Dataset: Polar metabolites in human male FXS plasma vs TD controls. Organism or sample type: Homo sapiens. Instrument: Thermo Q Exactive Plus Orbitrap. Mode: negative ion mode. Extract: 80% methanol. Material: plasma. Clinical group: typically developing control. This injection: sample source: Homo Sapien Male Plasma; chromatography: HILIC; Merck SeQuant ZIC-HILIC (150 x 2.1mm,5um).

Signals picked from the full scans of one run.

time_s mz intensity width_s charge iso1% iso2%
585 118.003 1.5e5 7 - - -
585 211.073 1.5e5 17 - - -
585 146.054 1.5e5 17 - - -
585 242.104 1.4e5 3 - - -
585 156.056 1.4e5 17 - - -
585 176.046 1.4e5 10 - - -
585 204.088 1.4e5 17 - - -
585 165.077 1.3e5 12 - - -
585 140.045 1.3e5 16 - - -
585 191.093 1.3e5 10 - - -
585 226.073 1.3e5 3 - - -
585 241.084 1.2e5 7 - - -
585 169.051 1.2e5 9 - - -
585 170.046 1.2e5 19 - - -
585 158.071 1.2e5 17 - - -
585 217.072 1.2e5 16 - - -
585 176.082 1.1e5 14 - - -
585 147.055 1.1e5 14 - - -
585 371.869 1.1e5 78 - - -
585 98.035 1.0e5 20 - - -
585 203.057 9.8e4 20 - - -
585 153.030 9.6e4 20 - - -
585 151.061 9.4e4 19 - - -
585 182.046 8.8e4 9 - - -
585 115.029 8.2e4 7 - - -
585 140.034 8.0e4 58 - - -
585 227.068 8.0e4 7 - - -
585 190.062 7.3e4 10 - - -
585 215.068 6.6e4 9 - - -
585 93.045 6.5e4 10 - - -
587 96.968 7.7e5 12 - - -
587 74.023 3.7e5 59 - - -
588 286.912 4.3e5 81 - - -
588 182.996 1.6e5 25 - - -
588 89.036 8.6e4 39 - - -
590 192.087 7.6e5 82 1 11 -
590 370.869 3.8e5 79 - - -
590 288.909 1.9e5 81 - - -
590 94.991 1.6e5 6 - - -
590 118.050 9.6e4 95 - - -
590 126.027 9.5e4 55 - - -
590 287.912 8.2e4 78 - - -
590 261.007 7.8e4 15 - - -
590 221.154 7.3e4 92 - - -
591 75.007 6.6e5 29 - - -
591 133.051 6.4e5 6 - - -
591 119.060 1.7e5 19 - - -
591 89.013 1.6e5 13 - - -
591 124.006 1.4e5 69 - - -
591 172.949 1.2e5 13 - - -
591 142.040 1.1e5 7 - - -
591 135.019 8.4e4 6 - - -
591 154.086 7.4e4 20 - - -
592 151.039 1.0e5 81 - - -
592 88.987 9.0e4 14 - - -
592 192.980 7.8e4 9 - - -
594 152.985 7.0e5 12 - - -
594 205.010 1.4e5 12 - - -
594 411.090 1.3e5 62 - - -
595 96.968 8.5e5 10 - - -
595 207.014 7.2e5 13 1 10 -
595 78.958 5.9e5 10 - - -
595 234.913 3.8e5 36 - - -
595 105.018 3.6e5 42 - - -
595 252.924 3.2e5 36 - - -
595 433.012 1.8e5 12 - - -
595 172.964 1.1e5 9 - - -
597 135.944 6.5e5 29 - - -
597 174.946 5.6e5 65 - - -
597 312.891 1.9e5 31 - - -
597 499.150 9.2e4 43 - - -
598 133.051 4.4e5 4 - - -
598 182.046 1.1e5 9 - - -
598 315.023 8.5e4 14 - - -
598 430.988 6.7e4 12 1 18 -
598 508.966 6.9e4 14 1 29 -
600 120.065 3.2e5 12 - - -
600 317.046 2.0e5 13 - - -
600 262.068 1.1e5 8 - - -
600 396.865 8.6e4 36 - - -
600 562.858 1.4e5 25 - - -
601 189.051 2.6e5 13 - - -
601 139.006 2.3e5 22 - - -
601 429.970 1.7e5 19 - - -
601 444.968 1.2e5 13 1 9 -
601 209.934 1.2e5 82 - - -
601 353.011 1.1e5 14 - - -
601 485.134 9.5e4 42 1 32 -
601 172.965 9.4e4 7 - - -
601 330.902 9.1e4 33 - - -
601 95.012 7.2e4 13 - - -
601 484.880 4.3e5 27 - - -
601 248.080 9.5e4 23 2 34 -
601 486.877 7.5e4 33 1 21 -
603 78.958 5.4e5 14 - - -
603 194.905 2.7e5 69 - - -
603 94.976 1.6e5 6 - - -
603 172.969 1.1e5 27 - - -
603 474.843 1.0e5 31 1 38 26
603 466.869 6.7e4 52 - - -
604 237.124 6.4e5 104 - - -
604 210.931 4.0e5 85 - - -
604 122.975 2.0e5 89 - - -
604 222.484 1.7e5 16 1 16 -
604 408.899 1.7e5 30 - - -
604 485.880 1.1e5 33 - - -
604 120.995 7.0e4 10 - - -
604 307.151 6.9e4 13 - - -
605 388.892 1.1e5 26 - - -
606 340.203 6.7e4 87 - - -
607 213.984 1.9e5 10 - - -
607 138.030 1.2e5 9 - - -
607 162.030 1.1e5 9 - - -
607 172.949 1.0e5 20 - - -
607 177.041 9.4e4 13 - - -
607 138.019 8.0e4 97 - - -
607 213.078 8.0e4 14 - - -
607 175.035 7.5e4 7 - - -
608 293.176 2.7e5 88 - - -
608 94.003 1.3e5 10 - - -
608 200.057 1.1e5 22 - - -
608 238.128 1.1e5 74 - - -
608 110.043 9.8e4 14 - - -
608 328.925 7.9e4 101 - - -
608 170.081 7.0e4 20 - - -
610 143.070 9.6e4 65 - - -
610 140.045 8.0e4 13 - - -
610 366.053 7.3e4 75 - - -
611 91.029 7.1e5 19 - - -
611 74.992 1.6e5 35 - - -
611 76.003 1.3e5 7 - - -
611 176.046 1.1e5 17 - - -
611 137.046 1.1e5 6 - - -
613 303.084 1.6e5 10 1 10 5
613 285.073 6.7e4 10 - - -
614 425.081 5.1e5 10 1 17 -
614 94.991 1.5e5 9 - - -
614 367.028 1.0e5 10 1 14 -
615 246.992 1.8e5 15 - - -
615 103.998 8.2e4 39 - - -
617 96.968 7.8e5 14 - - -
617 368.059 3.7e5 11 - - -
617 209.030 3.0e5 14 - - -
617 275.089 9.0e4 7 - - -
617 175.953 7.0e4 19 - - -
617 351.057 6.6e4 10 - - -
618 172.965 1.1e5 14 - - -
618 176.082 7.0e4 7 - - -
620 133.051 5.4e5 6 - - -
620 94.003 1.8e5 6 - - -
620 127.039 1.0e5 62 - - -
620 135.019 9.8e4 6 - - -
620 118.003 9.4e4 6 - - -
620 118.997 9.3e4 13 - - -
620 185.046 9.1e4 7 - - -
620 104.024 8.4e4 6 - - -
620 182.046 8.4e4 6 - - -
620 188.093 7.2e4 19 - - -
620 78.973 6.7e4 9 - - -
621 149.008 1.4e5 13 - - -
621 136.006 1.4e5 13 - - -
621 181.071 9.6e4 81 - - -
621 134.959 7.7e4 14 - - -
621 196.928 7.2e4 25 - - -
624 95.012 7.4e4 20 - - -
626 94.992 1.8e5 9 - - -
626 94.983 1.4e5 6 - - -
626 169.051 1.2e5 13 - - -
626 213.078 1.1e5 13 - - -
626 90.026 9.3e4 13 - - -
626 144.019 6.6e4 9 - - -
627 133.051 8.0e5 7 - - -
627 94.003 2.5e5 6 - - -
627 108.038 2.2e5 7 - - -
627 237.091 2.1e5 38 - - -
627 114.018 2.1e5 22 - - -
627 166.061 1.9e5 7 - - -
627 191.057 1.8e5 7 - - -
627 133.059 1.6e5 7 - - -
627 176.046 1.6e5 6 - - -
627 142.040 1.5e5 7 - - -
627 76.003 1.5e5 6 - - -
627 98.035 1.4e5 6 - - -
627 164.082 1.3e5 14 - - -
627 203.093 1.3e5 7 - - -
627 199.062 1.3e5 6 - - -
627 204.088 1.2e5 7 - - -
627 100.984 1.1e5 104 - - -
627 176.057 1.1e5 16 - - -
627 79.029 1.1e5 6 - - -
627 172.051 1.1e5 10 - - -
627 151.061 1.1e5 7 - - -
627 137.046 1.1e5 7 - - -
627 135.019 1.1e5 6 - - -
627 149.035 1.0e5 4 - - -
627 177.041 1.0e5 6 - - -
627 217.072 9.8e4 6 - - -
627 126.019 9.6e4 23 - - -
627 170.046 9.6e4 6 - - -
627 579.208 8.5e4 6 1 15 -
